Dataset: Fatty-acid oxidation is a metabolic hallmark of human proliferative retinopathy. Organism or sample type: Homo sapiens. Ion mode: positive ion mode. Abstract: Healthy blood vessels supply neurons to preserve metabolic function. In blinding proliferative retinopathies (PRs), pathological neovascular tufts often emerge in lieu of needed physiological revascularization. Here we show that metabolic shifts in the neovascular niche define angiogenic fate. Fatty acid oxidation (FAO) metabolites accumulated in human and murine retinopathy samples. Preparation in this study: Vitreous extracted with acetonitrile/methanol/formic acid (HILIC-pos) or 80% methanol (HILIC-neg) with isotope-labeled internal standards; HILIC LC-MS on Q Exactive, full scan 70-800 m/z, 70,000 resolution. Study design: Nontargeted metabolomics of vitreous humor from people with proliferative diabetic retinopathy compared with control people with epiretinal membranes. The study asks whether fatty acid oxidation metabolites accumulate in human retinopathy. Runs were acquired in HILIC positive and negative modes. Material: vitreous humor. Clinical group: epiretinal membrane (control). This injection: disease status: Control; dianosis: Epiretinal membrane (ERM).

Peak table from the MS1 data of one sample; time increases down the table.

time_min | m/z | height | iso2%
1.75 | 369.300 | 1.0e5 | -
1.75 | 363.326 | 9.8e4 | -
1.75 | 423.347 | 9.1e4 | -
1.75 | 277.253 | 8.4e4 | -
1.76 | 321.167 | 1.3e6 | 9
1.76 | 378.212 | 6.3e5 | -
1.76 | 504.280 | 5.1e5 | -
1.76 | 263.237 | 2.9e5 | -
1.76 | 307.263 | 2.0e5 | -
1.76 | 293.175 | 1.9e5 | -
1.76 | 518.260 | 1.7e5 | -
1.76 | 562.322 | 1.6e5 | -
1.76 | 311.258 | 1.4e5 | -
1.76 | 287.237 | 1.4e5 | -
1.76 | 395.316 | 1.2e5 | -
1.76 | 427.305 | 1.0e5 | -
1.76 | 197.190 | 9.5e4 | -
1.76 | 344.280 | 9.2e4 | -
1.76 | 353.305 | 8.9e4 | -
1.76 | 215.089 | 7.1e4 | -
1.77 | 85.076 | 1.1e6 | -
1.77 | 442.171 | 1.1e6 | -
1.77 | 578.260 | 6.5e5 | -
1.77 | 446.239 | 6.1e5 | -
1.77 | 253.216 | 5.0e5 | -
1.77 | 255.232 | 4.8e5 | -
1.77 | 273.185 | 4.7e5 | -
1.77 | 137.133 | 3.2e5 | -
1.77 | 734.277 | 2.8e5 | -
1.77 | 271.227 | 2.7e5 | -
1.77 | 237.221 | 1.9e5 | -
1.77 | 277.180 | 1.8e5 | -
1.77 | 314.269 | 1.6e5 | -
1.77 | 553.390 | 1.4e5 | -
1.77 | 325.274 | 1.3e5 | -
1.77 | 365.305 | 1.3e5 | -
1.77 | 351.290 | 1.2e5 | -
1.77 | 261.221 | 1.2e5 | -
1.77 | 433.154 | 1.2e5 | -
1.77 | 514.192 | 1.1e5 | -
1.77 | 381.300 | 1.1e5 | -
1.77 | 207.211 | 1.1e5 | -
1.77 | 526.432 | 1.0e5 | -
1.77 | 257.211 | 9.9e4 | -
1.77 | 397.295 | 8.8e4 | -
1.78 | 281.102 | 6.4e5 | -
1.78 | 149.060 | 6.0e5 | -
1.78 | 206.154 | 4.7e5 | -
1.78 | 267.232 | 3.4e5 | -
1.78 | 355.284 | 2.8e5 | -
1.78 | 235.206 | 2.3e5 | -
1.78 | 425.144 | 2.2e5 | -
1.78 | 183.174 | 2.1e5 | -
1.78 | 337.274 | 2.1e5 | -
1.78 | 254.183 | 1.9e5 | -
1.78 | 583.215 | 1.9e5 | -
1.78 | 303.232 | 1.6e5 | -
1.78 | 195.174 | 1.5e5 | -
1.78 | 233.226 | 1.5e5 | -
1.78 | 367.285 | 1.4e5 | -
1.78 | 225.221 | 1.4e5 | -
1.78 | 341.269 | 1.1e5 | -
1.78 | 425.326 | 9.7e4 | -
1.78 | 167.034 | 8.5e5 | -
1.78 | 297.243 | 7.3e5 | -
1.78 | 241.216 | 5.9e5 | -
1.78 | 614.245 | 5.2e5 | -
1.78 | 430.244 | 4.9e5 | -
1.78 | 279.232 | 4.8e5 | -
1.78 | 105.034 | 4.0e5 | -
1.78 | 151.148 | 3.7e5 | -
1.78 | 177.055 | 2.9e5 | -
1.78 | 83.086 | 2.5e5 | -
1.78 | 223.206 | 2.5e5 | -
1.78 | 283.227 | 2.2e5 | -
1.78 | 298.165 | 2.2e5 | -
1.78 | 309.242 | 2.2e5 | -
1.78 | 597.218 | 1.9e5 | -
1.78 | 293.248 | 1.9e5 | -
1.78 | 305.248 | 1.8e5 | -
1.78 | 307.227 | 1.7e5 | -
1.78 | 177.164 | 1.6e5 | -
1.78 | 323.258 | 1.6e5 | -
1.78 | 327.253 | 1.6e5 | -
1.78 | 251.237 | 1.6e5 | -
1.78 | 273.221 | 1.6e5 | -
1.78 | 299.222 | 1.5e5 | -
1.78 | 353.269 | 1.3e5 | -
1.78 | 739.232 | 1.1e5 | -
1.78 | 335.258 | 1.1e5 | -
1.78 | 686.266 | 1.1e5 | -
1.78 | 358.295 | 1.0e5 | -
1.78 | 169.159 | 1.0e5 | -
1.78 | 203.107 | 9.7e4 | -
1.78 | 114.961 | 9.6e4 | -
1.78 | 365.269 | 8.8e4 | -
1.78 | 319.263 | 8.7e4 | -
1.79 | 341.196 | 6.8e5 | -
1.79 | 330.264 | 6.7e5 | -
1.79 | 362.217 | 4.8e5 | -
1.79 | 277.216 | 4.6e5 | -
1.79 | 270.279 | 4.5e5 | -
1.79 | 239.201 | 4.3e5 | -
1.79 | 502.265 | 3.9e5 | -
1.79 | 213.185 | 3.8e5 | -
1.79 | 127.112 | 3.7e5 | -
1.79 | 289.216 | 3.5e5 | -
1.79 | 269.211 | 3.1e5 | -
1.79 | 165.164 | 2.7e5 | -
1.79 | 225.091 | 2.3e5 | -
1.79 | 249.221 | 2.1e5 | -
1.79 | 492.223 | 2.0e5 | -
1.79 | 335.220 | 2.0e5 | -
1.79 | 485.239 | 1.7e5 | -
1.79 | 435.295 | 1.6e5 | -
1.79 | 291.232 | 1.6e5 | -
1.79 | 193.195 | 1.5e5 | -
1.79 | 205.195 | 1.5e5 | -
1.79 | 383.279 | 1.4e5 | -
1.79 | 507.199 | 1.3e5 | -
1.79 | 291.268 | 1.2e5 | -
1.79 | 192.138 | 1.2e5 | -
1.79 | 369.264 | 1.2e5 | -
1.79 | 355.248 | 1.2e5 | -
1.79 | 287.201 | 1.1e5 | -
1.79 | 370.355 | 1.1e5 | -
1.79 | 259.206 | 1.1e5 | -
1.79 | 269.190 | 1.0e5 | -
1.79 | 247.206 | 9.7e4 | -
1.79 | 173.154 | 9.0e4 | -
1.79 | 219.211 | 8.0e4 | -
1.80 | 227.201 | 1.2e6 | -
1.80 | 194.118 | 4.3e5 | -
1.80 | 435.201 | 4.1e5 | -
1.80 | 225.185 | 4.0e5 | -
1.80 | 251.201 | 4.0e5 | -
1.80 | 265.216 | 3.6e5 | -
1.80 | 325.237 | 2.1e5 | -
1.80 | 315.196 | 1.9e5 | -
1.80 | 263.201 | 1.9e5 | -
1.80 | 271.206 | 1.7e5 | -
1.80 | 316.212 | 1.4e5 | -
1.80 | 458.275 | 1.3e5 | -
1.80 | 339.253 | 1.3e5 | -
1.80 | 141.110 | 8.7e4 | -
1.81 | 313.237 | 7.3e5 | -
1.81 | 324.196 | 4.4e5 | -
1.81 | 191.179 | 4.2e5 | -
1.81 | 285.206 | 3.2e5 | -
1.81 | 283.079 | 2.8e5 | -
1.81 | 317.207 | 2.5e5 | -
1.81 | 281.211 | 2.5e5 | -
1.81 | 361.237 | 2.1e5 | -
1.81 | 155.143 | 1.4e5 | -
1.81 | 302.233 | 1.2e5 | -
1.81 | 492.281 | 8.7e4 | -
1.81 | 245.154 | 8.6e4 | -
1.82 | 267.196 | 1.1e6 | -
1.82 | 322.180 | 1.0e6 | -
1.82 | 180.102 | 5.9e5 | -
1.82 | 327.217 | 2.4e5 | -
1.82 | 272.114 | 1.9e5 | -
1.82 | 553.187 | 1.8e5 | -
1.82 | 341.232 | 1.5e5 | -
1.82 | 351.253 | 1.4e5 | -
1.82 | 319.227 | 1.3e5 | -
1.83 | 478.205 | 6.0e5 | -
1.83 | 209.190 | 4.4e5 | -
1.83 | 255.196 | 4.2e5 | -
1.83 | 304.176 | 3.4e5 | -
1.83 | 311.222 | 2.6e5 | -
1.83 | 293.211 | 2.4e5 | -
1.83 | 284.141 | 2.3e5 | -
1.83 | 141.127 | 2.3e5 | -
1.83 | 322.186 | 2.1e5 | -
1.83 | 236.222 | 2.0e5 | -
1.83 | 241.180 | 1.9e5 | -
1.83 | 275.201 | 1.3e5 | -
1.83 | 402.249 | 1.3e5 | -
1.83 | 337.238 | 1.2e5 | -
1.83 | 305.211 | 1.0e5 | -
1.83 | 292.175 | 1.0e5 | -
1.83 | 275.237 | 9.2e4 | -
1.84 | 334.186 | 1.3e6 | -
1.84 | 237.185 | 8.2e5 | -
1.84 | 388.160 | 6.4e5 | -
1.84 | 449.149 | 5.5e5 | -
1.84 | 207.174 | 3.9e5 | -
1.84 | 371.134 | 3.4e5 | -
1.84 | 302.196 | 3.4e5 | -
1.84 | 263.082 | 3.1e5 | -
1.84 | 353.123 | 2.9e5 | -
1.84 | 331.002 | 2.2e5 | -
1.84 | 408.223 | 2.0e5 | -
1.84 | 257.175 | 1.9e5 | -
1.84 | 166.086 | 1.6e5 | -
1.84 | 393.116 | 1.4e5 | -
1.84 | 297.076 | 1.3e5 | -
1.84 | 247.169 | 1.2e5 | -
1.84 | 340.191 | 9.8e4 | -
1.84 | 460.182 | 9.7e4 | -
1.85 | 227.091 | 7.1e5 | -
1.85 | 327.008 | 6.6e5 | -
1.85 | 329.005 | 6.4e5 | -
1.85 | 299.113 | 5.9e5 | -
1.85 | 178.036 | 4.4e5 | -
1.85 | 221.154 | 4.2e5 | -
1.85 | 251.000 | 3.8e5 | -
1.85 | 252.997 | 2.2e5 | -
1.85 | 279.196 | 2.0e5 | -
1.85 | 297.206 | 2.0e5 | -
1.85 | 388.233 | 1.8e5 | -
1.85 | 174.992 | 1.7e5 | -
1.85 | 330.191 | 1.7e5 | -
1.85 | 317.196 | 1.6e5 | -
1.85 | 420.259 | 1.4e5 | -
1.85 | 323.222 | 1.4e5 | -
1.85 | 313.201 | 1.4e5 | -
1.85 | 147.080 | 1.2e5 | -
1.85 | 112.084 | 1.2e5 | -
1.85 | 304.212 | 1.1e5 | -
1.85 | 261.185 | 1.1e5 | -
1.85 | 314.160 | 1.1e5 | -
1.85 | 476.286 | 1.1e5 | -
1.85 | 369.227 | 1.0e5 | -
1.85 | 316.139 | 1.0e5 | -
1.85 | 385.222 | 9.8e4 | -
1.85 | 274.201 | 9.7e4 | -
1.85 | 123.117 | 1.1e6 | -
1.85 | 253.180 | 1.0e6 | -
1.85 | 157.086 | 7.5e5 | -
1.85 | 235.169 | 7.3e5 | -
1.85 | 159.065 | 6.5e5 | -
1.85 | 236.113 | 4.6e5 | -
1.85 | 271.190 | 4.4e5 | -
1.85 | 153.127 | 4.1e5 | -
1.85 | 179.143 | 3.5e5 | -
1.85 | 167.143 | 3.4e5 | -
1.85 | 265.180 | 3.2e5 | -
1.85 | 311.185 | 2.9e5 | -
1.85 | 302.160 | 2.9e5 | -
1.85 | 233.154 | 2.8e5 | -
1.85 | 283.191 | 2.7e5 | -
1.85 | 295.191 | 2.6e5 | -
1.85 | 418.244 | 2.6e5 | -
1.85 | 346.223 | 2.2e5 | -
1.85 | 448.254 | 1.9e5 | -
1.85 | 189.164 | 1.7e5 | -
1.85 | 360.238 | 1.7e5 | -
1.85 | 230.175 | 1.6e5 | -
1.85 | 299.201 | 1.5e5 | -
1.85 | 313.164 | 1.5e5 | -
1.85 | 145.122 | 1.4e5 | -
1.85 | 344.207 | 1.3e5 | -
1.85 | 416.265 | 1.3e5 | -
1.85 | 231.138 | 1.2e5 | -
1.85 | 187.148 | 1.2e5 | -
1.85 | 367.248 | 1.1e5 | -
1.85 | 220.178 | 1.1e5 | -
1.85 | 450.234 | 1.0e5 | -
1.85 | 270.207 | 1.0e5 | -
1.85 | 474.270 | 8.6e4 | -
1.86 | 174.149 | 1.3e6 | -
1.86 | 99.044 | 1.2e6 | -
1.86 | 87.044 | 1.1e6 | -
1.86 | 205.144 | 9.0e5 | -
1.86 | 223.169 | 5.8e5 | -
1.86 | 239.164 | 5.6e5 | -
1.86 | 265.104 | 4.4e5 | -
1.86 | 299.185 | 3.6e5 | -
1.86 | 281.175 | 3.4e5 | -
1.86 | 205.159 | 3.3e5 | -
1.86 | 285.170 | 3.1e5 | -
1.86 | 229.107 | 3.1e5 | -
1.86 | 288.181 | 3.0e5 | -
1.86 | 316.176 | 2.7e5 | -
1.86 | 360.202 | 2.6e5 | -
1.86 | 243.159 | 2.5e5 | -
1.86 | 376.197 | 2.5e5 | -
1.86 | 336.202 | 2.5e5 | -
1.86 | 249.149 | 2.4e5 | -
1.86 | 88.022 | 2.4e5 | -
1.86 | 434.239 | 2.3e5 | -
1.86 | 246.134 | 2.3e5 | -
1.86 | 291.196 | 2.2e5 | -
1.86 | 185.154 | 2.2e5 | -
1.86 | 306.191 | 2.1e5 | -
1.86 | 380.228 | 2.0e5 | -
1.86 | 258.134 | 2.0e5 | -
1.86 | 258.170 | 2.0e5 | -
1.86 | 82.989 | 1.9e5 | -
1.86 | 332.207 | 1.9e5 | -
1.86 | 288.144 | 1.8e5 | -
1.86 | 362.181 | 1.5e5 | -
1.86 | 203.143 | 1.4e5 | -
1.86 | 351.217 | 1.4e5 | -
1.86 | 358.222 | 1.4e5 | -
1.86 | 404.265 | 1.2e5 | -
1.86 | 122.105 | 1.1e5 | -
1.86 | 288.217 | 1.1e5 | -
1.86 | 329.196 | 1.1e5 | -
1.86 | 339.217 | 1.0e5 | -
1.86 | 390.249 | 9.8e4 | -
1.87 | 140.011 | 4.8e5 | -
1.87 | 301.165 | 4.0e5 | -
1.87 | 309.206 | 3.2e5 | -
1.87 | 374.218 | 2.9e5 | -
1.87 | 189.149 | 2.5e5 | -
1.87 | 344.243 | 2.5e5 | -
1.87 | 327.180 | 2.2e5 | -
1.87 | 286.098 | 1.5e5 | -
1.87 | 525.197 | 1.4e5 | -
1.87 | 330.155 | 1.4e5 | -
1.87 | 71.049 | 1.4e5 | -
1.87 | 312.230 | 1.3e5 | -
1.87 | 343.212 | 1.3e5 | -
1.87 | 196.073 | 1.3e5 | -
1.87 | 406.244 | 1.1e5 | -
1.87 | 383.243 | 1.1e5 | -
1.87 | 371.206 | 1.1e5 | -
1.87 | 154.094 | 9.8e4 | -
1.88 | 195.138 | 1.1e6 | -
1.88 | 332.171 | 5.4e5 | -
1.88 | 291.180 | 5.3e5 | -
1.88 | 276.144 | 5.3e5 | -
1.88 | 213.149 | 4.8e5 | -
1.88 | 392.228 | 4.1e5 | -
1.88 | 255.159 | 3.7e5 | -
1.88 | 241.107 | 3.0e5 | -
1.88 | 110.071 | 3.0e5 | -
1.88 | 308.207 | 2.9e5 | -
1.88 | 173.081 | 2.8e5 | -
1.88 | 390.212 | 2.4e5 | -
1.88 | 175.112 | 2.0e5 | -
1.88 | 219.138 | 1.9e5 | -
1.88 | 350.181 | 1.8e5 | -
1.88 | 325.165 | 1.7e5 | -
1.88 | 263.164 | 1.7e5 | -
1.88 | 273.170 | 1.7e5 | -
1.88 | 300.181 | 1.7e5 | -
1.88 | 406.208 | 1.5e5 | -
1.88 | 374.181 | 1.4e5 | -
1.88 | 306.155 | 1.4e5 | -
1.88 | 256.154 | 1.3e5 | -
1.88 | 355.212 | 1.2e5 | -
1.88 | 372.202 | 1.2e5 | -
1.88 | 180.110 | 1.1e5 | -
1.88 | 383.207 | 1.1e5 | -
1.88 | 252.123 | 1.0e5 | -
1.88 | 462.234 | 1.0e5 | -
1.88 | 397.222 | 1.0e5 | -
1.88 | 402.212 | 9.5e4 | -
1.88 | 300.144 | 9.0e4 | -
1.88 | 381.189 | 8.8e4 | -
1.89 | 229.144 | 3.4e5 | -
1.89 | 131.070 | 3.2e5 | -
1.89 | 320.170 | 3.2e5 | -
1.89 | 244.154 | 2.8e5 | -
1.89 | 325.201 | 2.7e5 | -
1.89 | 262.165 | 2.0e5 | -
1.89 | 141.055 | 2.0e5 | -
1.89 | 346.186 | 2.0e5 | -
1.89 | 404.228 | 1.9e5 | -
1.89 | 436.254 | 1.6e5 | -
1.89 | 358.186 | 1.4e5 | -
1.89 | 276.181 | 1.4e5 | -
1.89 | 385.186 | 1.3e5 | -
1.89 | 71.086 | 1.1e5 | -
1.89 | 397.184 | 1.1e5 | -
1.89 | 212.136 | 1.0e5 | -
1.89 | 446.275 | 1.0e5 | -
1.89 | 116.079 | 9.9e4 | -
1.89 | 140.079 | 9.6e4 | -
1.89 | 311.149 | 8.4e4 | -
1.90 | 120.089 | 1.0e6 | -
1.90 | 274.165 | 1.0e6 | -
1.90 | 319.284 | 4.8e5 | -
1.90 | 257.138 | 4.6e5 | -
1.90 | 107.070 | 3.9e5 | -
1.90 | 133.065 | 3.8e5 | -
1.90 | 215.128 | 3.2e5 | -
1.90 | 172.133 | 2.2e5 | -
1.90 | 237.112 | 1.8e5 | -
1.90 | 429.227 | 1.6e5 | -
1.90 | 160.023 | 1.3e5 | -
1.90 | 262.129 | 1.3e5 | -
1.91 | 272.149 | 5.1e5 | -
1.91 | 289.274 | 4.3e5 | -
1.91 | 274.129 | 2.5e5 | -
1.91 | 355.284 | 1.8e5 | -
1.91 | 303.289 | 1.3e5 | -
1.91 | 348.165 | 1.3e5 | -
1.91 | 239.091 | 1.1e5 | -
1.92 | 446.254 | 2.3e5 | -
1.92 | 246.170 | 2.1e5 | -
1.92 | 105.033 | 1.8e5 | -
1.92 | 173.096 | 1.6e5 | -
1.92 | 352.196 | 1.4e5 | -
1.92 | 233.117 | 1.0e5 | -
1.92 | 147.065 | 9.2e5 | -
